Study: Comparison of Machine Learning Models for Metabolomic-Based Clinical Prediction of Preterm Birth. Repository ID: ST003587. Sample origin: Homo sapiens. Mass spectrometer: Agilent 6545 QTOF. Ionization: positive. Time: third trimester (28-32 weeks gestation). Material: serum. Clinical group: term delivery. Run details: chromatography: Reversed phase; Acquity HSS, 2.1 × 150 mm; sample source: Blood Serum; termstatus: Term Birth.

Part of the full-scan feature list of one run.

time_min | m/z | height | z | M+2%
8.38 | 498.307 | 2.2e3 | 2 | -
8.38 | 681.436 | 1.7e3 | 1 | -
8.38 | 279.192 | 1.1e3 | - | -
8.38 | 225.148 | 7.3e2 | - | -
8.39 | 204.090 | 3.6e3 | 2 | -
8.39 | 476.294 | 1.7e3 | - | -
8.39 | 224.604 | 1.2e3 | - | -
8.39 | 381.150 | 7.1e2 | - | -
8.39 | 453.180 | 6.4e2 | - | -
8.39 | 351.215 | 3.6e3 | 1 | 9
8.39 | 386.252 | 2.4e3 | 1 | -
8.39 | 333.166 | 2.0e3 | 1 | -
8.39 | 759.427 | 1.7e3 | 1 | -
8.39 | 275.161 | 1.4e3 | - | -
8.39 | 251.163 | 9.1e2 | - | -
8.39 | 476.184 | 7.5e2 | - | -
8.41 | 450.319 | 1.8e3 | 1 | -
8.41 | 277.178 | 1.3e3 | - | -
8.41 | 476.796 | 9.9e2 | - | -
8.41 | 414.297 | 8.9e2 | - | -
8.41 | 315.134 | 8.4e2 | - | -
8.41 | 432.308 | 5.9e2 | - | -
8.41 | 472.301 | 1.8e3 | 1 | -
8.41 | 594.388 | 1.1e3 | - | -
8.41 | 324.037 | 1.1e3 | - | -
8.42 | 307.048 | 3.8e3 | 1 | -
8.42 | 242.069 | 2.7e3 | 2 | -
8.42 | 114.502 | 1.4e3 | - | -
8.42 | 181.038 | 9.7e2 | - | -
8.42 | 531.218 | 8.2e2 | - | -
8.42 | 454.783 | 7.1e2 | - | -
8.43 | 137.522 | 1.4e3 | - | -
8.43 | 121.028 | 9.2e2 | - | -
8.43 | 172.052 | 1.5e3 | - | -
8.43 | 269.171 | 1.3e3 | - | -
8.43 | 93.989 | 1.2e3 | - | -
8.43 | 340.022 | 8.1e2 | - | -
8.44 | 299.182 | 3.2e3 | 1 | -
8.44 | 544.403 | 7.3e2 | - | -
8.45 | 593.385 | 4.4e3 | - | -
8.45 | 360.177 | 1.1e3 | - | -
8.45 | 209.117 | 7.2e2 | - | -
8.45 | 251.127 | 1.2e3 | - | -
8.46 | 454.281 | 1.3e3 | - | -
8.46 | 379.207 | 1.0e3 | - | -
8.46 | 500.377 | 8.9e2 | - | -
8.48 | 432.268 | 1.1e3 | - | -
8.48 | 255.158 | 1.0e3 | - | -
8.48 | 228.101 | 8.9e2 | - | -
8.48 | 417.246 | 8.0e2 | - | -
8.48 | 217.106 | 5.9e2 | - | -
8.48 | 491.627 | 6.5e2 | - | -
8.49 | 476.618 | 6.5e2 | - | -
8.49 | 313.175 | 6.3e2 | - | -
8.50 | 461.943 | 6.0e2 | - | -
8.50 | 337.160 | 1.1e3 | - | -
8.50 | 272.293 | 6.0e2 | - | -
8.51 | 456.351 | 8.4e2 | - | -
8.51 | 319.150 | 7.0e2 | - | -
8.52 | 411.197 | 6.6e2 | - | -
8.54 | 171.138 | 5.9e2 | - | -
8.54 | 404.262 | 5.9e2 | - | -
8.54 | 209.153 | 3.0e3 | 1 | -
8.54 | 231.135 | 1.7e3 | - | -
8.54 | 332.315 | 1.2e3 | - | -
8.54 | 340.180 | 7.5e2 | - | -
8.54 | 410.254 | 6.3e2 | 2 | -
8.55 | 331.150 | 3.5e3 | 1 | -
8.55 | 233.608 | 1.3e3 | 2 | -
8.55 | 483.254 | 6.3e2 | - | -
8.55 | 317.171 | 6.2e2 | - | -
8.55 | 425.183 | 6.2e2 | - | -
8.55 | 213.096 | 2.5e3 | 2 | -
8.55 | 122.096 | 1.4e3 | - | -
8.56 | 121.088 | 1.4e3 | - | -
8.56 | 306.203 | 1.3e3 | - | -
8.56 | 140.068 | 8.3e2 | - | -
8.56 | 535.324 | 5.8e2 | 2 | -
8.56 | 297.177 | 1.2e3 | - | -
8.56 | 281.171 | 9.0e2 | - | -
8.57 | 659.406 | 9.3e2 | - | -
8.57 | 269.208 | 6.3e2 | - | -
8.57 | 303.155 | 1.6e3 | - | -
8.58 | 221.151 | 2.3e3 | - | -
8.58 | 462.310 | 1.7e3 | - | -
8.58 | 491.298 | 1.2e3 | - | -
8.58 | 513.312 | 8.9e2 | - | -
8.58 | 637.895 | 6.8e2 | - | -
8.59 | 615.882 | 8.8e2 | 2 | -
8.59 | 321.166 | 1.6e3 | - | -
8.59 | 186.185 | 8.5e2 | - | -
8.60 | 415.210 | 1.5e3 | 1 | -
8.60 | 453.166 | 8.3e2 | - | -
8.60 | 207.135 | 6.4e2 | - | -
8.61 | 323.145 | 3.7e3 | 1 | -
8.61 | 563.338 | 6.0e2 | - | -
8.61 | 615.380 | 1.4e3 | - | -
8.62 | 308.124 | 7.8e2 | - | -
8.62 | 445.198 | 6.6e2 | - | -
8.62 | 395.202 | 1.6e3 | 1 | -
